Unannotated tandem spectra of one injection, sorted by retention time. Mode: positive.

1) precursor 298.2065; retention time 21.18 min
116.946 302
129.012 999
130.952 689
142.954 766
145.090 727
156.959 585
158.970 325
171.106 504
185.114 433
230.079 571
239.276 319
242.097 323
256.205 668
280.275 293

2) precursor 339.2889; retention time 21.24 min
156.932 187
163.993 113
205.193 106
209.074 150
213.170 176
227.202 133
232.904 200
239.134 296
253.225 132
297.215 114
298.072 105
303.088 315
304.071 346
321.301 999

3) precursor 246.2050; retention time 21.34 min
78.942 83
90.902 426
104.908 819
116.983 553
119.000 999
128.998 103
130.905 250
143.053 136
145.025 814
147.050 450
167.065 702
173.076 269
190.172 256
228.100 82

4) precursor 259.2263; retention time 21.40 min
118.058 164
141.844 80
157.114 147
158.087 98
158.965 79
174.053 120
175.165 272
185.080 184
187.083 84
201.021 250
203.063 435
216.996 154
231.252 91
241.232 999

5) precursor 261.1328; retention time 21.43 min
121.123 116
135.061 153
163.098 174
172.959 136
175.173 115
176.903 126
178.923 155
187.131 262
202.979 147
206.218 363
215.144 330
233.149 430
243.254 999
247.128 159

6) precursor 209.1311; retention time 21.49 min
82.959 59
93.039 46
106.878 64
108.945 68
124.927 230
135.004 176
151.129 60
153.027 999
165.079 50
166.928 130
167.948 44
181.113 128
191.084 162
193.083 261

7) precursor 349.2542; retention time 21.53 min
118.973 86
193.116 76
207.036 103
221.238 262
235.108 169
241.073 140
261.264 149
275.301 468
287.331 67
289.085 385
291.024 630
305.009 334
317.371 309
331.182 999

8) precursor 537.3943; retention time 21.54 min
202.981 999
255.199 264
259.098 644
281.187 677
375.233 840
387.359 303
419.066 376
463.312 278
479.252 369
491.394 942
492.483 769
501.572 317
519.417 556
520.383 202

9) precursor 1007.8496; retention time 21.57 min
535.476 237
551.426 102
627.431 104
681.568 275
697.383 999
713.458 457
845.575 189
895.500 100
949.914 93
965.391 169
971.931 101
974.691 104
977.688 100
992.677 246

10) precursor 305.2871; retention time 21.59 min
151.081 218
212.210 294
213.174 876
216.918 137
226.866 178
235.118 153
247.127 321
249.186 182
259.196 418
261.280 277
269.186 159
273.255 227
277.272 275
287.164 999

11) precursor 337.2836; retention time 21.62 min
127.017 209
129.072 91
204.125 97
223.112 120
225.086 69
251.112 107
263.156 244
269.144 62
275.242 371
277.169 452
279.190 330
295.291 76
301.120 212
319.308 999

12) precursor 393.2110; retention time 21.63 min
196.952 92
218.874 87
249.204 107
253.196 290
281.155 114
293.287 176
324.997 114
335.245 570
347.198 265
349.228 172
350.326 85
358.244 104
361.250 181
375.351 999

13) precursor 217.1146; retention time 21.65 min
117.085 83
118.849 217
128.922 152
132.917 149
147.093 605
148.813 82
156.943 182
160.018 175
161.057 237
170.919 371
173.070 266
174.967 298
189.108 96
199.034 999

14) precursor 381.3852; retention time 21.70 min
170.969 999
173.011 43
263.245 45
265.164 46
271.246 40
277.101 73
319.317 90
323.222 112
335.244 81
360.408 42
363.241 323

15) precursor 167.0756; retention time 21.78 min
110.963 45
120.934 59
122.882 732
125.877 130
138.976 117
149.049 999
167.073 138

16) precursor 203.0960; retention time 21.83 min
94.945 116
104.953 92
106.945 88
108.951 108
118.890 146
121.000 154
122.981 62
133.010 210
146.943 999
161.023 285
174.983 136
185.002 145

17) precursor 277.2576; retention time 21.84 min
121.029 149
135.020 263
149.014 282
161.062 65
163.043 114
175.121 59
177.093 60
189.008 65
195.083 62
207.090 58
221.218 128
235.116 999
241.149 156
259.218 294

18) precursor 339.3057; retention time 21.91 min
157.174 48
207.030 52
209.046 58
217.117 179
225.134 65
229.060 85
237.232 46
265.261 87
268.997 86
293.146 64
303.144 113
321.245 999
339.310 134

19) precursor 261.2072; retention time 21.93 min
118.982 75
123.069 76
135.169 161
146.887 66
148.981 193
163.111 173
172.990 121
187.132 78
202.159 132
217.211 91
219.019 93
233.083 102
243.183 999
244.146 95

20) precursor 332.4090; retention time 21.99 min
118.884 607
212.202 999
314.147 57

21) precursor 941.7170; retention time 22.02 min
519.449 73
663.286 257
681.399 999
779.679 129

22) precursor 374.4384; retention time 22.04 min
132.946 691
177.959 41
239.748 999
241.289 42
296.797 70
316.320 58
330.791 60
333.060 44
358.301 168

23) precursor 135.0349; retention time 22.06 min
57.020 52
92.894 999
106.870 789

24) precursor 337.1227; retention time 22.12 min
126.925 118
151.013 63
208.792 151
224.940 140
248.256 72
261.151 184
275.343 79
277.261 275
279.137 551
295.002 202
299.040 200
308.843 71
318.115 113
319.239 999

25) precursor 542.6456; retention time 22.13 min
220.950 487
292.203 376
340.336 497
341.200 259
369.860 242
372.198 227
450.394 250
454.176 659
480.529 307
483.306 999
498.073 235
506.602 437
524.434 353
525.527 793

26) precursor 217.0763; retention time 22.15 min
118.964 105
121.011 191
122.943 266
128.833 150
130.886 106
133.015 182
135.106 224
147.032 386
161.042 248
173.068 161
174.952 361
175.827 120
188.954 586
199.019 999

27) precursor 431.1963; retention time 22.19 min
198.953 168
201.164 199
305.207 229
311.200 317
314.772 574
318.805 291
320.922 765
342.957 449
357.142 167
363.054 307
373.291 301
387.226 279
413.299 999
414.974 283

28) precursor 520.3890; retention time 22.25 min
177.028 45
184.055 62
264.296 61
281.062 98
282.215 72
299.029 48
386.331 59
402.175 72
404.185 45
498.559 73
501.538 157
502.428 999

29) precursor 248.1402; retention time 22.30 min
85.925 72
90.929 69
99.943 79
104.986 56
106.967 200
120.984 214
133.050 145
141.999 598
147.001 226
149.074 999
166.098 260
167.059 139
174.853 274
206.953 57

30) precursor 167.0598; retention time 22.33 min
56.935 504
67.026 121
67.912 487
99.919 182
101.965 70
110.954 124
121.002 96
122.986 560
123.917 109
124.865 169
125.900 160
139.027 108
148.879 988
151.960 999

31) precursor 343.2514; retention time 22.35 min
177.105 163
207.051 158
217.035 361
221.209 235
240.057 436
255.126 384
263.205 602
279.277 184
285.039 178
286.848 255
297.134 161
299.342 157
307.100 260
325.320 999

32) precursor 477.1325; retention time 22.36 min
177.073 64
349.337 49
359.438 173
361.222 72
406.710 231
415.295 563
416.361 985
417.418 165
419.352 180
433.250 707
434.354 999
458.461 166
459.474 265

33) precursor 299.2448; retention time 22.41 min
131.978 561
174.940 101
184.885 160
187.077 156
189.229 106
199.010 174
208.068 81
227.082 92
240.268 246
241.229 98
253.192 581
271.105 364
281.240 999
282.805 244

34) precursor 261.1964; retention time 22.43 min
95.031 69
97.049 54
118.976 112
120.890 91
161.805 96
163.041 94
173.025 73
202.142 112
205.990 140
217.122 147
218.206 117
219.279 53
243.212 999
247.166 407

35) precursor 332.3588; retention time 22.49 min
116.958 58
118.871 876
212.141 999
214.202 332
240.284 65

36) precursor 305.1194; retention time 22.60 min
90.890 159
176.991 180
193.040 268
200.242 292
212.155 969
218.021 129
243.274 156
244.888 146
247.132 239
259.266 108
261.296 208
263.034 163
273.151 122
287.195 999

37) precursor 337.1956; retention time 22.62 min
168.967 94
172.883 337
179.075 92
192.969 164
213.144 124
221.179 87
229.267 140
231.221 166
255.164 266
256.221 125
277.127 296
279.190 778
293.097 174
319.333 999

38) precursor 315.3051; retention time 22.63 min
132.991 166
185.046 999
187.093 733
189.035 140
196.950 301
198.833 513
202.982 384
231.124 113
245.248 108
255.227 724
256.918 445
260.049 170
277.194 139
297.125 788

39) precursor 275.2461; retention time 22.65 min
105.032 97
118.957 112
133.016 120
147.073 98
148.935 96
158.943 224
161.076 140
168.999 123
173.104 135
200.982 102
215.104 147
239.244 168
247.171 92
257.154 999

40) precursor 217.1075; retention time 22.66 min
96.952 207
119.042 136
129.018 198
132.981 344
134.978 146
144.966 156
146.921 420
161.045 331
171.160 85
172.956 276
174.981 531
175.984 108
189.217 387
199.112 999

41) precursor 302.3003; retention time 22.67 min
118.930 132
120.966 324
132.952 205
135.032 204
146.926 230
161.073 176
174.991 121
189.136 343
203.058 999
205.233 148
213.183 217
231.114 540
257.215 121
285.189 170

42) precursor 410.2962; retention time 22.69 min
184.121 59
196.874 53
292.308 44
342.668 67
348.373 316
366.050 125
386.375 61
388.270 106
389.363 234
392.205 999
393.281 215

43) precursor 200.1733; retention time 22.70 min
85.930 51
87.968 999
94.980 65
99.998 57
101.892 884
108.971 55
115.940 410
130.033 193
144.061 69
158.014 90
172.216 46
182.200 124
200.170 488

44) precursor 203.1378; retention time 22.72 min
80.902 99
90.905 64
92.938 100
104.926 132
108.980 201
118.917 198
120.946 712
123.037 88
132.941 637
135.020 157
147.128 999
161.055 550
175.119 322
185.037 142

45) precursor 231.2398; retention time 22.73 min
94.879 141
107.036 177
120.896 193
130.906 238
132.952 220
144.981 182
147.014 208
157.069 201
161.017 196
171.057 263
173.092 147
189.130 194
203.175 370
213.165 999

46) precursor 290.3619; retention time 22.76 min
104.950 136
106.907 139
116.961 180
120.988 271
131.058 502
133.015 130
144.898 131
159.011 387
162.996 137
173.055 999
175.069 147
191.121 266
219.090 161
272.134 468

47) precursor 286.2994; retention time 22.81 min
94.955 108
104.885 88
116.874 158
119.041 87
128.952 152
130.881 209
142.987 251
144.937 495
157.064 147
159.039 97
171.035 309
185.072 278
230.064 999
268.129 79

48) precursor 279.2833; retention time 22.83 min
94.906 261
109.011 216
122.937 312
136.920 257
150.998 290
173.043 322
177.102 277
187.017 213
195.120 239
201.134 352
209.045 457
223.062 384
243.238 783
261.177 999

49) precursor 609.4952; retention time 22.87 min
379.374 51
499.529 107
517.448 494
535.513 306
553.538 86
555.577 85
573.429 159
591.534 999

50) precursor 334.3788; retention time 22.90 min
241.187 831
242.264 999
316.281 48

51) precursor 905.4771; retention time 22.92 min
443.336 78
605.388 427
631.336 50
649.373 879
659.532 578
743.533 106
861.572 999
887.636 237

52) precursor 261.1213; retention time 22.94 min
104.919 57
120.991 118
134.921 177
147.111 102
148.978 76
159.053 82
161.193 179
163.204 67
173.114 55
175.030 137
200.918 59
205.059 71
233.233 66
243.173 999

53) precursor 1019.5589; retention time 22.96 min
567.507 108
813.058 254
887.583 109
928.773 121
935.970 198
940.565 149
964.283 114
974.714 124
981.969 273
990.404 194
999.780 102
1001.889 379
1004.688 201
1007.554 999

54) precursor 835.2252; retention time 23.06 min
518.562 773
635.815 325
711.735 665
717.054 373
759.402 885
775.642 781
776.608 554
790.749 372
797.045 526
799.696 554
801.314 976
806.138 372
811.833 785
822.629 999

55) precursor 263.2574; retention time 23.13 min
106.921 187
108.048 177
121.000 181
121.908 198
146.965 305
147.922 251
149.025 558
149.965 999
156.006 418
157.028 550
176.089 211
180.095 163
181.083 397
245.158 168

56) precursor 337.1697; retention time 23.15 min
126.943 227
179.005 258
189.141 238
223.276 152
235.150 758
249.169 150
263.238 314
277.183 320
279.272 740
291.175 172
295.945 294
298.367 240
319.216 999
320.109 197

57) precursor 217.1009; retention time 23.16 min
107.058 189
118.876 98
134.979 164
143.024 189
147.051 256
148.968 144
157.094 207
159.077 364
161.092 547
170.956 65
173.085 203
175.071 412
188.964 234
199.032 999

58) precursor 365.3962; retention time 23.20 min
263.299 67
347.292 999
348.360 145

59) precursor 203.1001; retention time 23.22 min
80.940 87
93.004 44
94.868 175
104.884 128
106.914 160
108.916 168
118.874 188
120.980 140
122.940 60
132.938 392
146.956 999
161.007 358
174.979 217

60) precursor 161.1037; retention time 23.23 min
92.873 56
104.894 760
118.891 999
132.940 750
146.038 62

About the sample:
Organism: Echinacea purpurea
Acquired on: LTQ XL
Material: cone extract
Dataset: Analysis of botanicals and botanical supplements by LC-MS/MS-based molecular networking: approaches for annotating plant metabolites and authentication
